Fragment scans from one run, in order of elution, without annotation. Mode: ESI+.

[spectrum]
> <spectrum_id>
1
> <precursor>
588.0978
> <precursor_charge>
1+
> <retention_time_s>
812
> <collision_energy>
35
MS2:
- 569.017   10
- 498.127   3
- 491.911   3
- 425.967   100
- 408.207   8
- 395.974   21
- 395.190   6
- 305.941   29
- 276.126   6
- 233.967   4

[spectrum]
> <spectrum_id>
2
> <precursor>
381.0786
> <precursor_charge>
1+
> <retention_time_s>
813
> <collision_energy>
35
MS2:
- 363.165   24
- 362.114   4
- 291.012   7
- 219.055   90
- 201.041   100

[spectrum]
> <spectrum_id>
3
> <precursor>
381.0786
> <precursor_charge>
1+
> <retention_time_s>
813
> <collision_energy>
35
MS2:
- 363.722   6
- 351.794   4
- 322.289   6
- 316.046   4
- 285.936   3
- 220.154   19
- 219.036   100
- 217.122   4
- 202.089   19
- 201.028   96

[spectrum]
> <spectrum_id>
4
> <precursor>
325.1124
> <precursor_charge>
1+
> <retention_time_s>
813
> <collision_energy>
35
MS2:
- 306.981   3
- 288.848   8
- 269.249   27
- 268.133   100
- 212.131   3
- 162.918   3

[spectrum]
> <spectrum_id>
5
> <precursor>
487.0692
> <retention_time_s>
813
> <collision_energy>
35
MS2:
- 469.258   12
- 457.004   3
- 441.149   100
- 423.981   4
- 414.116   5
- 405.710   7
- 397.187   26
- 373.369   6
- 357.394   6
- 340.064   7
- 339.385   6
- 324.974   13
- 265.991   4
- 246.179   4
- 229.031   6
- 223.008   6

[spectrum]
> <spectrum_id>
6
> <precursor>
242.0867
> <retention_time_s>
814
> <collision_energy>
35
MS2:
- 224.831   30
- 223.987   100
- 209.840   3
- 206.999   7
- 198.097   3
- 196.215   5
- 188.948   19

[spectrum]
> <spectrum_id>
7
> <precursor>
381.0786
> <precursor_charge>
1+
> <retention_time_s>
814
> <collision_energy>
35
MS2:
- 372.285   6
- 363.086   3
- 346.361   4
- 219.085   100
- 201.024   80

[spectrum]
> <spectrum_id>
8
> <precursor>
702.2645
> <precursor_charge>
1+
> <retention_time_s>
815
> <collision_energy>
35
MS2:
- 571.272   100
- 567.248   35
- 539.794   33
- 507.536   46

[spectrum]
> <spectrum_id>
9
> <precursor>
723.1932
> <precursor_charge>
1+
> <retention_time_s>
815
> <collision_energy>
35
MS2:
- 706.271   18
- 705.616   32
- 642.152   20
- 570.851   14
- 561.484   62
- 553.617   18
- 551.365   7
- 549.950   100
- 532.121   26
- 514.116   45
- 512.188   8
- 473.960   32
- 442.219   13
- 440.827   7
- 418.377   19
- 385.196   23
- 379.232   61
- 378.121   4
- 358.309   25

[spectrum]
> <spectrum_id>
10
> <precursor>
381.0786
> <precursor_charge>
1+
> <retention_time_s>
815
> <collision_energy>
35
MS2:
- 363.367   5
- 220.002   7
- 219.003   99
- 200.993   100

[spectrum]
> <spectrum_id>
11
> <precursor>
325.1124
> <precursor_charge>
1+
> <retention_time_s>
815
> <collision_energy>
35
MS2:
- 315.734   8
- 288.889   3
- 269.201   32
- 268.168   100
- 212.060   4

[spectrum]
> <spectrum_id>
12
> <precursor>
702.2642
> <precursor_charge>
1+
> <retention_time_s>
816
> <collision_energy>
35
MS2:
- 684.458   100
- 480.470   80
- 435.445   74
- 367.276   39
- 359.258   83

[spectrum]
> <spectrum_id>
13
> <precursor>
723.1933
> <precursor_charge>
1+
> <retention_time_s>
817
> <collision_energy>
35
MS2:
- 706.074   59
- 688.530   10
- 619.734   26
- 588.919   19
- 571.011   32
- 552.869   10
- 550.163   53
- 543.396   10
- 532.033   100
- 514.361   53
- 470.879   13
- 441.152   25
- 396.996   11
- 389.378   29
- 378.830   10
- 232.081   7

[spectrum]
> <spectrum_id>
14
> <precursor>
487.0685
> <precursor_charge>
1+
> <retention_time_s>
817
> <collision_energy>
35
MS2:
- 468.995   51
- 441.230   74
- 440.178   15
- 433.069   29
- 426.343   21
- 423.356   7
- 405.331   31
- 403.222   5
- 399.288   10
- 397.057   100
- 381.938   4
- 381.319   18
- 379.000   9
- 370.029   6
- 362.871   5
- 358.183   15
- 357.297   16
- 354.017   5
- 349.282   4
- 324.946   49
- 322.954   11
- 320.725   10
- 309.347   13
- 308.193   6
- 307.204   23
- 305.337   9
- 294.969   5
- 287.880   5
- 279.247   16
- 265.014   17
- 257.114   17
- 254.132   7
- 247.313   5
- 235.025   8
- 229.274   14
- 139.976   23

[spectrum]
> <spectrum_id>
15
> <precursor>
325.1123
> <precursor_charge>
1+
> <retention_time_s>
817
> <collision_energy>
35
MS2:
- 315.673   5
- 306.971   3
- 288.890   8
- 269.194   22
- 268.122   100

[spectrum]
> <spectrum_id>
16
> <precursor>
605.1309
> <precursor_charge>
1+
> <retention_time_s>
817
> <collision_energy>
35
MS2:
- 588.606   12
- 586.982   59
- 574.546   28
- 573.166   42
- 572.294   11
- 571.204   24
- 565.911   25
- 545.053   54
- 532.180   28
- 530.449   16
- 524.181   37
- 511.317   19
- 490.084   34
- 486.848   19
- 472.504   11
- 468.993   10
- 457.493   18
- 454.907   11
- 443.172   68
- 440.886   11
- 434.219   52
- 424.994   38
- 413.311   40
- 412.663   11
- 411.034   27
- 409.272   18
- 399.347   37
- 382.769   10
- 375.329   23
- 338.974   16
- 335.923   20
- 325.011   22
- 324.020   46
- 306.744   16
- 263.103   100
- 204.981   14

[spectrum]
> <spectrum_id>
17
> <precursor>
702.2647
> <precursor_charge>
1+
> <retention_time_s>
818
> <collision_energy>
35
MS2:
- 540.116   33
- 493.948   53
- 360.328   100

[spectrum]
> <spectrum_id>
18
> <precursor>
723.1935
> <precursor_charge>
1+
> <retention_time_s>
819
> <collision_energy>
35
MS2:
- 706.382   28
- 585.901   11
- 550.158   100
- 532.079   34
- 531.380   26
- 513.998   43
- 503.140   9
- 484.484   14
- 400.166   8
- 379.178   43
- 367.176   10

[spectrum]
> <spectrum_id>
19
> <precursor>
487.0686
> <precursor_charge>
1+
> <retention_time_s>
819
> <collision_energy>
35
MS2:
- 469.266   60
- 468.359   33
- 457.257   31
- 450.950   10
- 450.328   13
- 443.228   18
- 441.185   82
- 432.279   6
- 430.284   9
- 415.479   21
- 408.321   7
- 400.351   17
- 398.009   21
- 397.017   100
- 395.981   21
- 389.368   27
- 381.034   13
- 374.818   14
- 373.072   13
- 359.201   18
- 358.390   14
- 357.323   44
- 349.061   36
- 342.062   24
- 337.204   4
- 335.152   9
- 325.310   9
- 320.924   44
- 306.945   15
- 298.303   20
- 295.080   60
- 269.251   34
- 264.947   16
- 261.069   4
- 209.803   13

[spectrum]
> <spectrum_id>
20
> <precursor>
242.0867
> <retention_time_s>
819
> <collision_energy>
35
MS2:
- 224.893   35
- 223.969   100
- 214.063   4
- 209.986   5
- 196.128   4
- 188.928   22

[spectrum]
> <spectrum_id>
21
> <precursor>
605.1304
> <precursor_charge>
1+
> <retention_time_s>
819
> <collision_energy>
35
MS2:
- 587.314   45
- 586.639   46
- 573.070   38
- 571.966   9
- 571.352   6
- 544.456   11
- 525.194   11
- 517.969   7
- 515.413   7
- 491.189   8
- 490.090   27
- 484.942   18
- 458.802   8
- 456.907   14
- 455.320   6
- 443.112   100
- 442.036   18
- 433.953   27
- 425.287   27
- 424.064   38
- 413.138   41
- 411.357   16
- 399.076   52
- 394.038   24
- 353.300   9
- 337.219   7
- 335.175   12
- 322.976   6
- 309.041   37
- 307.685   23
- 287.023   10
- 279.279   9
- 269.929   9
- 263.056   28
- 245.103   6
- 199.110   21

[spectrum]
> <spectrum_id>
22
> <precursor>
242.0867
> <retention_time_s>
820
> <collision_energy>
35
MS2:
- 224.932   27
- 224.045   100
- 214.200   3
- 209.894   5
- 206.818   10
- 206.126   4
- 196.125   4
- 188.958   19

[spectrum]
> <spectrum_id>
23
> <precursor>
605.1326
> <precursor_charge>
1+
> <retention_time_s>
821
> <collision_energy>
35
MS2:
- 587.075   100
- 585.502   14
- 575.185   27
- 573.292   62
- 554.382   20
- 544.706   12
- 543.611   39
- 506.285   11
- 490.090   45
- 443.074   47
- 442.165   37
- 441.101   11
- 425.075   31
- 424.265   15
- 416.034   28
- 413.196   26
- 410.453   24
- 407.415   19
- 405.225   12
- 399.009   52
- 398.001   23
- 396.780   37
- 380.732   34
- 377.377   20
- 374.042   21
- 368.315   27
- 358.347   14
- 353.044   12
- 337.330   29
- 307.969   13
- 306.782   20
- 279.202   14
- 263.252   39
- 261.178   15
- 214.977   14
- 199.063   14

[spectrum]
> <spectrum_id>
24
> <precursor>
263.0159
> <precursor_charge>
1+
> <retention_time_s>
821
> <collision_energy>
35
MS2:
- 255.859   9
- 247.125   100
- 246.199   10
- 242.139   4
- 237.177   13
- 220.937   21
- 209.139   12
- 206.922   8
- 205.205   33
- 203.064   7
- 201.063   8
- 194.970   11
- 183.901   26
- 180.896   9
- 167.116   16
- 163.998   6
- 163.160   4
- 137.031   6
- 130.847   5

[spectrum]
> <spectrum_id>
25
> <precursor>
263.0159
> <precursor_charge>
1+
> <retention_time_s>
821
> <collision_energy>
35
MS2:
- 255.132   3
- 245.962   100
- 233.919   8
- 228.007   8
- 218.089   15
- 203.147   4
- 190.938   8
- 183.235   7
- 167.192   10
- 166.077   7
- 145.813   7
- 132.040   6
- 129.905   18

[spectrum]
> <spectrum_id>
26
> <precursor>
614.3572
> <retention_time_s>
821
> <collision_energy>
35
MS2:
- 596.617   10
- 570.409   4
- 553.509   6
- 514.686   6
- 513.255   14
- 494.532   6
- 493.525   9
- 485.351   10
- 482.430   14
- 481.752   7
- 480.342   5
- 452.983   4
- 443.207   100
- 432.834   6
- 422.409   13
- 408.225   6
- 404.182   8
- 366.174   4
- 361.784   4
- 357.177   6
- 347.728   3
- 306.343   4
- 270.932   6
- 255.192   4

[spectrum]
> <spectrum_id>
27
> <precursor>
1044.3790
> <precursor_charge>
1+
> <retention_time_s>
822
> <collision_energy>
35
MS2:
- 1025.371   64
- 911.163   72
- 822.540   67
- 527.702   100
- 425.222   32
- 365.810   11

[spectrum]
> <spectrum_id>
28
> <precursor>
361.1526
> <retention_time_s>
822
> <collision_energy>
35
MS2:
- 344.183   50
- 342.966   100
- 342.043   23
- 333.009   8
- 329.124   9
- 325.859   44
- 324.875   44
- 324.272   20
- 317.180   4
- 316.268   3
- 315.135   9
- 299.227   7
- 290.112   9
- 289.112   9
- 277.079   5
- 247.280   4
- 246.157   66
- 245.063   6
- 228.136   9
- 198.988   14
- 198.081   5
- 180.104   5
- 168.866   7
- 147.131   19
- 144.999   4
- 129.110   4

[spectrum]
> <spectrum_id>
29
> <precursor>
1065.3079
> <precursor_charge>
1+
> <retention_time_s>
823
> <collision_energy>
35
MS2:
- 1048.433   7
- 1047.586   5
- 964.646   3
- 920.460   33
- 919.467   100
- 903.240   3
- 901.230   16
- 844.556   5
- 818.456   6
- 698.442   24
- 582.544   4

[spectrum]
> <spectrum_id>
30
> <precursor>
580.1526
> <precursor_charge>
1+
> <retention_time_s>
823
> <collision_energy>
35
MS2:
- 562.209   3
- 561.269   6
- 238.010   100
- 220.969   4
- 202.072   9
- 183.990   3

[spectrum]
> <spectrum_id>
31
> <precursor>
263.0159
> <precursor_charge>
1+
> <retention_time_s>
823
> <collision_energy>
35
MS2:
- 255.847   18
- 253.287   5
- 249.025   3
- 247.128   100
- 246.278   22
- 244.280   4
- 229.036   13
- 228.285   10
- 223.069   5
- 221.212   8
- 220.110   5
- 219.057   3
- 209.082   6
- 205.107   14
- 203.077   5
- 200.891   8
- 192.855   4
- 182.947   9
- 174.977   4
- 145.026   4
- 143.945   7
- 137.960   3

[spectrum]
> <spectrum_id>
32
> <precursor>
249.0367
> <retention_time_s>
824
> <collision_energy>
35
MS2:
- 232.037   31
- 231.073   100
- 228.824   11
- 226.918   7
- 208.021   5
- 206.221   8
- 204.195   9
- 203.001   5
- 202.203   6
- 189.099   27
- 187.112   6
- 184.042   9
- 174.921   7
- 174.206   5
- 173.065   14
- 172.056   4
- 168.004   5
- 160.122   10
- 151.149   5
- 149.126   9
- 148.061   7
- 116.961   6
- 115.933   3
- 114.965   10
- 113.899   6
- 100.926   5
- 87.060   4

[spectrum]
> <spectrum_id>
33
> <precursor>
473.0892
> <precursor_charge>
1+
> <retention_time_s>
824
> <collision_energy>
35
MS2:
- 455.096   64
- 454.433   5
- 441.094   8
- 437.112   100
- 429.314   4
- 423.349   7
- 394.999   7
- 367.165   10
- 359.354   8
- 247.181   11
- 246.095   57
- 245.074   85

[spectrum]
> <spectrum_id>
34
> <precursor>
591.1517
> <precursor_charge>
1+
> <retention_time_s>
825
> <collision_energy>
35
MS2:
- 573.079   100
- 541.235   10
- 429.109   3
- 399.008   5

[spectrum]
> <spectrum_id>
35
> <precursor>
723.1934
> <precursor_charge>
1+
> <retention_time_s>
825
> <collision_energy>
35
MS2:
- 715.499   100
- 707.669   48
- 689.117   60
- 622.713   65
- 621.239   79
- 551.069   14
- 545.255   34
- 541.346   30
- 533.024   49
- 532.391   27
- 520.463   13
- 505.338   9
- 469.210   56
- 427.197   13
- 373.844   23
- 338.203   9

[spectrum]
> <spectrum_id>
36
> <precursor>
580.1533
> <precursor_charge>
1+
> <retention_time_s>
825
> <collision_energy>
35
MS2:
- 562.192   3
- 245.208   4
- 238.000   100
- 220.863   4

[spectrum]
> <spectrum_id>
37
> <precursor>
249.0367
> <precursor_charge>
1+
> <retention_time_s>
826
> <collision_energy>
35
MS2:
- 242.852   3
- 240.031   8
- 232.012   35
- 231.099   100
- 230.172   16
- 207.985   5
- 207.176   12
- 202.872   7
- 199.250   8
- 194.055   7
- 185.096   8
- 174.943   4
- 174.023   4
- 132.834   5
- 120.019   6
- 117.096   5

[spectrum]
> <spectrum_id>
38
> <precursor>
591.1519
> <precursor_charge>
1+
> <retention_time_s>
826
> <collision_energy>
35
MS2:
- 573.072   100
- 554.632   6
- 541.263   17
- 516.179   3
- 470.727   4
- 452.536   4
- 420.188   6
- 398.164   3
- 381.093   4
- 369.058   4

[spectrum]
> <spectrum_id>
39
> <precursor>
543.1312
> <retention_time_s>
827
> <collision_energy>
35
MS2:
- 381.140   100
- 363.156   8

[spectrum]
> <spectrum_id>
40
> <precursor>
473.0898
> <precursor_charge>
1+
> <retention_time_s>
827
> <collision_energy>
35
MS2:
- 455.018   22
- 441.098   4
- 437.088   100
- 359.364   5
- 247.100   5
- 246.097   32
- 245.120   41

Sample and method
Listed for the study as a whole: Petroselinum crispum, blank sample
Instrument: LTQ-FT (Thermo Fisher Scientific)
Sample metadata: cultivar: Paramount; treatment: cultivation shelf grown; organism: Petroselinum crispum
Project: LC-MS analysis of parsley
